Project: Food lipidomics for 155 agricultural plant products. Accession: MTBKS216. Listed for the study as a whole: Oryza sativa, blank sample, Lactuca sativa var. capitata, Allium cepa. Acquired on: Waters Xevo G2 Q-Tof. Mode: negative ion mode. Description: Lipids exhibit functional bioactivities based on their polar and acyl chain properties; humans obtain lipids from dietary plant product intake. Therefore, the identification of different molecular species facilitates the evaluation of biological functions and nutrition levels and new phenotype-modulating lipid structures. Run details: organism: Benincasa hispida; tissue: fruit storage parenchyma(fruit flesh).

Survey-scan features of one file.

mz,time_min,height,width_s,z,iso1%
243.900,8.83,5.1e2,3,-,-
697.484,8.83,1.7e2,2,-,-
146.967,8.83,4.0e2,5,-,-
221.841,8.83,3.2e2,1,-,-
318.728,8.83,3.9e2,3,-,-
136.052,8.83,2.8e2,3,-,-
144.883,8.84,5.3e2,2,-,-
756.437,8.84,2.1e2,2,-,-
182.861,8.84,2.2e2,2,-,-
695.461,8.85,3.6e2,6,-,-
320.718,8.85,4.2e2,8,-,-
670.446,8.85,2.0e2,2,-,-
101.937,8.85,1.9e2,1,-,-
130.996,8.85,2.3e2,2,-,-
672.462,8.85,1.8e2,1,-,-
300.210,8.85,1.7e2,2,-,-
195.811,8.86,5.2e2,4,-,-
127.050,8.86,3.7e2,1,-,-
221.845,8.87,4.7e2,3,-,-
144.886,8.87,2.2e2,2,-,-
695.477,8.88,3.9e2,1,-,-
134.893,8.88,2.0e2,2,-,-
669.454,8.89,5.4e2,3,-,-
221.841,8.89,3.5e2,2,-,-
142.879,8.89,2.0e2,4,-,-
124.053,8.89,3.5e2,2,-,-
693.456,8.89,2.6e2,3,-,-
189.868,8.89,2.0e2,2,-,-
137.030,8.90,1.8e2,3,-,-
191.857,8.90,1.8e2,2,-,-
159.976,8.90,1.7e2,3,-,-
136.050,8.90,2.2e2,2,-,-
144.923,8.90,1.6e2,2,-,-
146.963,8.91,4.2e2,7,-,-
672.472,8.91,1.7e2,2,-,-
134.033,8.91,1.9e2,3,-,-
318.718,8.91,2.3e2,2,-,-
671.468,8.92,5.5e2,2,-,-
123.055,8.92,2.7e2,2,-,-
189.862,8.93,1.9e2,3,-,-
669.445,8.93,5.6e2,2,-,-
142.883,8.94,2.9e2,5,-,-
101.934,8.94,1.8e2,4,-,-
691.439,8.94,1.7e2,1,-,-
146.968,8.95,4.7e2,2,-,-
671.469,8.95,4.1e2,3,-,-
219.848,8.95,3.6e2,4,-,-
148.051,8.95,2.3e2,2,-,-
243.899,8.96,4.6e2,5,-,-
106.041,8.96,2.4e2,3,-,-
791.414,8.96,1.7e2,2,-,-
322.719,8.96,4.3e2,2,-,-
695.457,8.96,3.0e2,2,-,-
181.936,8.96,1.6e2,2,-,-
669.461,8.97,4.4e2,2,-,-
697.483,8.98,2.6e2,1,-,-
124.054,8.98,2.2e2,3,-,-
187.944,8.98,2.9e2,6,-,-
142.881,8.98,2.3e2,2,-,-
696.474,8.98,1.9e2,3,-,-
257.817,8.99,2.1e2,2,-,-
692.447,9.00,3.5e2,2,-,-
670.460,9.00,1.6e2,2,-,-
121.041,9.01,1.7e2,4,-,-
133.043,9.01,2.2e2,2,-,-
756.464,9.01,1.9e2,4,-,-
162.891,9.01,1.9e2,3,-,-
299.203,9.02,4.8e2,9,-,-
300.201,9.02,3.5e2,2,-,-
101.933,9.02,1.9e2,3,-,-
430.630,9.02,1.7e2,3,-,-
144.882,9.03,5.6e2,2,-,-
138.019,9.03,1.6e2,5,-,-
181.942,9.03,1.6e2,3,-,-
697.490,9.03,1.9e2,2,-,-
243.957,9.04,1.8e2,2,-,-
199.808,9.06,2.2e2,4,-,-
485.282,9.06,2.8e2,2,-,-
110.033,9.06,1.7e2,3,-,-
187.939,9.07,1.6e2,3,-,-
199.806,9.07,4.9e2,4,-,-
136.049,9.07,2.7e2,3,-,-
130.040,9.07,1.8e2,4,-,-
695.464,9.08,3.5e2,5,-,-
124.053,9.08,1.9e2,2,-,-
119.947,9.08,1.7e2,7,-,-
148.054,9.09,2.8e2,2,-,-
219.842,9.10,5.4e2,2,-,-
691.433,9.10,1.9e2,4,-,-
146.966,9.10,5.5e2,5,-,-
693.456,9.10,3.3e2,3,-,-
134.037,9.10,1.9e2,3,-,-
144.880,9.10,4.1e2,3,-,-
123.058,9.11,3.3e2,1,-,-
695.476,9.11,3.0e2,2,-,-
134.033,9.12,2.3e2,2,-,-
670.445,9.12,1.9e2,3,-,-
243.900,9.12,3.4e2,1,-,-
226.900,9.12,1.7e2,3,-,-
318.722,9.12,1.7e2,4,-,-
197.812,9.13,4.5e2,1,-,-
199.804,9.13,2.9e2,5,-,-
322.712,9.14,4.8e2,2,-,-
672.471,9.14,2.5e2,3,-,-
148.050,9.14,2.1e2,2,-,-
136.053,9.15,2.6e2,3,-,-
221.843,9.15,2.8e2,3,-,-
697.488,9.17,2.3e2,3,-,-
221.836,9.17,2.8e2,3,-,-
187.945,9.18,3.3e2,1,-,-
669.461,9.18,2.8e2,1,-,-
142.885,9.19,3.0e2,4,-,-
257.818,9.19,2.3e2,3,-,-
669.445,9.20,5.6e2,1,-,-
324.715,9.20,2.4e2,3,-,-
139.008,9.20,1.6e2,5,-,-
255.824,9.20,1.6e2,2,-,-
695.475,9.20,3.5e2,4,-,-
121.041,9.20,2.3e2,3,-,-
320.720,9.20,4.6e2,2,-,-
320.716,9.21,4.5e2,2,-,-
197.805,9.21,4.8e2,3,-,-
144.884,9.21,3.5e2,2,-,-
159.976,9.22,3.8e2,3,-,-
106.043,9.22,2.1e2,2,-,-
187.940,9.23,2.6e2,3,-,-
199.801,9.23,2.4e2,4,-,-
107.023,9.23,2.0e2,1,-,-
219.844,9.23,5.6e2,2,-,-
197.811,9.23,4.6e2,4,-,-
130.041,9.23,1.8e2,5,-,-
124.055,9.23,1.9e2,2,-,-
148.051,9.23,1.9e2,2,-,-
322.715,9.24,3.4e2,5,-,-
695.466,9.24,4.0e2,3,-,-
106.039,9.25,2.5e2,1,-,-
134.035,9.25,1.9e2,6,-,-
221.842,9.25,2.5e2,5,-,-
182.836,9.25,2.1e2,1,-,-
320.714,9.26,2.9e2,4,-,-
199.807,9.26,2.8e2,3,-,-
123.054,9.26,2.0e2,2,-,-
197.808,9.27,4.8e2,3,-,-
320.721,9.27,2.8e2,4,-,-
696.469,9.27,2.0e2,2,-,-
243.898,9.27,3.5e2,2,-,-
179.861,9.27,2.2e2,2,-,-
691.440,9.27,1.8e2,1,-,-
671.469,9.28,5.0e2,9,1,55
322.719,9.28,4.3e2,2,-,-
142.883,9.28,2.9e2,5,-,-
162.892,9.28,2.1e2,1,-,-
159.977,9.29,2.3e2,2,-,-
693.452,9.30,3.2e2,3,-,-
127.052,9.30,1.8e2,1,-,-
300.206,9.30,1.9e2,3,-,-
146.964,9.30,4.4e2,3,-,-
695.458,9.30,3.3e2,4,-,-
145.049,9.30,1.9e2,2,-,-
142.880,9.31,2.4e2,2,-,-
148.049,9.31,1.8e2,2,-,-
669.454,9.31,3.4e2,3,-,-
322.716,9.32,4.5e2,4,-,-
245.896,9.32,1.7e2,2,-,-
209.952,9.32,1.6e2,1,-,-
322.711,9.32,4.8e2,2,-,-
181.940,9.32,2.6e2,1,-,-
123.056,9.32,1.9e2,5,-,-
180.866,9.32,1.7e2,2,-,-
672.466,9.32,1.6e2,3,-,-
144.881,9.33,3.8e2,2,-,-
697.468,9.33,2.3e2,2,-,-
320.718,9.33,3.7e2,3,-,-
139.008,9.33,1.8e2,6,-,-
142.885,9.34,2.7e2,2,-,-
243.901,9.34,3.2e2,6,-,-
255.824,9.34,3.1e2,1,-,-
219.847,9.35,4.6e2,3,-,-
127.049,9.35,2.6e2,2,-,-
694.444,9.35,1.6e2,2,-,-
182.837,9.35,1.7e2,3,-,-
299.202,9.36,5.4e2,6,-,-
695.467,9.37,2.2e2,2,-,-
159.978,9.38,2.8e2,1,-,-
119.946,9.38,2.5e2,2,-,-
124.051,9.38,3.4e2,4,-,-
485.287,9.38,1.8e2,3,-,-
756.441,9.38,2.8e2,3,-,-
221.844,9.39,3.0e2,3,-,-
142.880,9.39,3.9e2,2,-,-
324.715,9.39,2.1e2,4,-,-
144.879,9.41,3.6e2,2,-,-
139.005,9.41,1.8e2,3,-,-
243.946,9.42,1.9e2,1,-,-
191.857,9.42,1.7e2,2,-,-
199.806,9.42,4.3e2,3,-,-
243.899,9.42,3.5e2,1,-,-
162.894,9.42,1.6e2,3,-,-
106.038,9.43,3.0e2,5,-,-
136.053,9.43,2.2e2,3,-,-
119.946,9.43,1.9e2,3,-,-
201.804,9.43,1.8e2,3,-,-
320.716,9.44,5.3e2,3,-,-
101.934,9.44,2.3e2,3,-,-
144.883,9.44,3.3e2,2,-,-
159.983,9.44,2.8e2,1,-,-
107.023,9.44,2.2e2,1,-,-
123.055,9.44,1.8e2,3,-,-
166.835,9.44,1.8e2,2,-,-
160.889,9.44,1.8e2,2,-,-
344.192,9.44,1.6e2,2,-,-
142.883,9.46,4.8e2,2,-,-
320.720,9.46,3.2e2,4,-,-
324.720,9.46,2.0e2,2,-,-
318.716,9.46,1.6e2,2,-,-
221.843,9.46,4.3e2,1,-,-
243.952,9.46,2.8e2,2,-,-
189.860,9.46,1.6e2,2,-,-
144.880,9.47,2.0e2,2,-,-
243.900,9.47,2.6e2,2,-,-
697.481,9.47,2.4e2,2,-,-
137.034,9.47,1.6e2,2,-,-
187.940,9.47,4.5e2,1,-,-
243.903,9.48,3.8e2,1,-,-
756.449,9.48,1.7e2,3,-,-
430.634,9.49,2.0e2,3,-,-
159.981,9.49,2.2e2,2,-,-
322.716,9.50,4.6e2,5,-,-
144.882,9.50,4.3e2,5,-,-
160.841,9.50,1.9e2,3,-,-
218.878,9.51,1.7e2,2,-,-
148.053,9.51,3.1e2,2,-,-
142.881,9.51,3.0e2,2,-,-
119.947,9.51,2.1e2,2,-,-
756.437,9.51,2.0e2,2,-,-
139.007,9.51,1.7e2,3,-,-
299.199,9.52,5.5e2,3,-,-
136.055,9.52,3.4e2,2,-,-
187.942,9.52,2.4e2,2,-,-
106.042,9.52,1.8e2,2,-,-
116.024,9.52,1.6e2,2,-,-
112.987,9.53,1.7e2,3,-,-
669.448,9.53,4.7e2,1,-,-
219.847,9.53,4.1e2,2,-,-
180.861,9.53,2.3e2,2,-,-
693.464,9.54,2.5e2,4,-,-
150.066,9.54,1.6e2,3,-,-
377.272,9.54,1.7e2,2,-,-
123.057,9.55,2.8e2,2,-,-
157.932,9.55,2.1e2,1,-,-
669.463,9.55,2.5e2,3,-,-
221.835,9.55,3.2e2,1,-,-
136.053,9.55,2.4e2,3,-,-
693.448,9.56,4.6e2,4,-,-
870.624,9.56,2.0e2,2,-,-
199.803,9.56,2.0e2,2,-,-
299.200,9.56,5.1e2,4,-,-
146.965,9.57,4.8e2,7,-,-
320.721,9.57,3.3e2,2,-,-
696.478,9.57,1.9e2,2,-,-
257.819,9.57,1.7e2,1,-,-
288.756,9.57,2.2e2,2,-,-
243.899,9.58,2.6e2,3,-,-
221.841,9.58,1.9e2,1,-,-
127.052,9.58,2.2e2,1,-,-
324.712,9.59,2.0e2,2,-,-
142.883,9.59,3.8e2,4,-,-
219.845,9.59,3.6e2,5,-,-
221.843,9.60,3.9e2,1,-,-
255.826,9.60,2.0e2,2,-,-
187.939,9.60,2.1e2,2,-,-
693.451,9.61,4.6e2,1,-,-
124.051,9.61,2.0e2,1,-,-
148.049,9.62,2.1e2,2,-,-
199.801,9.62,1.8e2,2,-,-
195.812,9.63,5.6e2,2,-,-
299.197,9.63,4.8e2,2,-,-
320.721,9.63,3.8e2,2,-,-
127.050,9.63,3.2e2,2,-,-
139.012,9.63,2.2e2,2,-,-
106.041,9.63,1.9e2,3,-,-
697.486,9.64,2.8e2,2,-,-
322.716,9.64,5.0e2,8,-,-
671.471,9.64,4.5e2,2,-,-
199.807,9.65,2.1e2,3,-,-
318.719,9.65,1.8e2,2,-,-
181.931,9.66,3.2e2,2,-,-
243.957,9.66,2.0e2,2,-,-
671.481,9.66,3.2e2,2,-,-
181.941,9.67,2.6e2,3,-,-
221.844,9.67,1.7e2,1,-,-
195.815,9.67,3.4e2,2,-,-
691.445,9.67,1.7e2,3,-,-
159.979,9.67,1.9e2,2,-,-
123.055,9.68,2.1e2,5,-,-
134.036,9.68,2.8e2,3,-,-
189.857,9.68,2.6e2,2,-,-
324.711,9.68,1.6e2,4,-,-
159.975,9.69,1.8e2,4,-,-
144.880,9.70,4.8e2,3,-,-
320.715,9.70,4.5e2,2,-,-
243.900,9.70,3.5e2,5,-,-
162.894,9.70,3.1e2,1,-,-
693.454,9.70,2.5e2,2,-,-
322.712,9.70,2.6e2,2,-,-
137.031,9.70,2.6e2,2,-,-
697.482,9.71,2.8e2,1,-,-
182.837,9.71,1.7e2,2,-,-
144.920,9.71,1.6e2,3,-,-
671.466,9.72,4.3e2,6,-,-
136.050,9.72,2.7e2,3,-,-
199.805,9.72,1.7e2,3,-,-
243.894,9.73,3.5e2,2,-,-
134.896,9.73,2.0e2,2,-,-
138.018,9.73,2.0e2,2,-,-
673.475,9.74,2.4e2,1,-,-
162.839,9.74,1.9e2,2,-,-
320.716,9.75,4.0e2,4,-,-
257.821,9.75,3.2e2,2,-,-
107.025,9.75,2.4e2,5,-,-
122.034,9.75,1.6e2,3,-,-
693.450,9.75,3.5e2,8,-,-
182.838,9.75,1.6e2,2,-,-
255.823,9.76,2.7e2,4,-,-
197.809,9.76,4.8e2,2,-,-
187.944,9.76,2.1e2,5,-,-
430.633,9.76,1.6e2,2,-,-
195.811,9.77,4.4e2,8,-,-
324.714,9.77,2.3e2,2,-,-
672.471,9.78,3.3e2,4,-,-
106.044,9.78,1.6e2,3,-,-
485.293,9.78,3.0e2,2,-,-
134.035,9.79,3.0e2,2,-,-
696.474,9.79,1.9e2,2,-,-
734.451,9.79,2.1e2,2,-,-
671.481,9.80,4.9e2,1,-,-
120.060,9.80,2.3e2,2,-,-
243.897,9.81,3.3e2,2,-,-
696.463,9.81,2.5e2,1,-,-
119.946,9.81,2.0e2,4,-,-
219.851,9.82,4.3e2,6,-,-
199.807,9.82,2.3e2,2,-,-
179.864,9.82,1.7e2,4,-,-
299.200,9.82,4.7e2,3,-,-
697.486,9.83,2.0e2,1,-,-
187.936,9.84,2.4e2,2,-,-
142.885,9.84,2.1e2,3,-,-
148.049,9.84,1.6e2,3,-,-
124.052,9.84,4.4e2,1,-,-
243.902,9.84,2.6e2,2,-,-
695.471,9.85,2.8e2,3,-,-
123.056,9.85,2.6e2,2,-,-
255.829,9.85,2.2e2,2,-,-
299.204,9.86,4.6e2,2,-,-
144.882,9.86,4.0e2,5,-,-
669.461,9.87,2.7e2,3,-,-
187.943,9.87,1.7e2,3,-,-
320.723,9.87,4.0e2,7,-,-
243.897,9.87,2.9e2,1,-,-
219.846,9.88,4.6e2,3,-,-
148.054,9.88,2.0e2,1,-,-
671.461,9.88,2.9e2,2,-,-
324.713,9.89,3.3e2,2,-,-
243.959,9.89,2.9e2,2,-,-
197.812,9.89,5.1e2,2,-,-
199.809,9.89,3.7e2,1,-,-
669.454,9.89,3.6e2,3,-,-
107.023,9.89,1.6e2,4,-,-
257.820,9.90,2.4e2,2,-,-
299.200,9.90,5.1e2,2,-,-
142.883,9.90,3.6e2,3,-,-
219.848,9.90,2.1e2,1,-,-
107.026,9.91,2.4e2,2,-,-
137.034,9.91,1.7e2,3,-,-
134.034,9.91,3.4e2,2,-,-
288.762,9.92,3.9e2,2,-,-
199.806,9.92,2.6e2,6,-,-
123.057,9.92,3.2e2,2,-,-
181.941,9.92,1.9e2,3,-,-
695.473,9.93,3.0e2,3,-,-
195.811,9.94,5.2e2,3,-,-
322.714,9.94,3.6e2,2,-,-
160.890,9.94,2.9e2,3,-,-
756.446,9.94,1.9e2,2,-,-
182.840,9.94,2.3e2,2,-,-
672.465,9.95,2.9e2,3,-,-
162.893,9.95,1.9e2,6,-,-
148.052,9.95,2.1e2,2,-,-
173.116,9.95,1.6e2,2,-,-
221.845,9.96,3.5e2,2,-,-
136.055,9.96,1.6e2,3,-,-
671.461,9.96,4.7e2,2,-,-
320.717,9.96,2.7e2,3,-,-
671.470,9.97,5.4e2,5,-,-
142.883,9.97,2.4e2,3,-,-
299.199,9.97,4.8e2,2,-,-
756.450,9.97,1.6e2,1,-,-
263.898,9.97,2.2e2,2,-,-
107.025,9.97,2.2e2,3,-,-
133.042,9.97,1.7e2,1,-,-
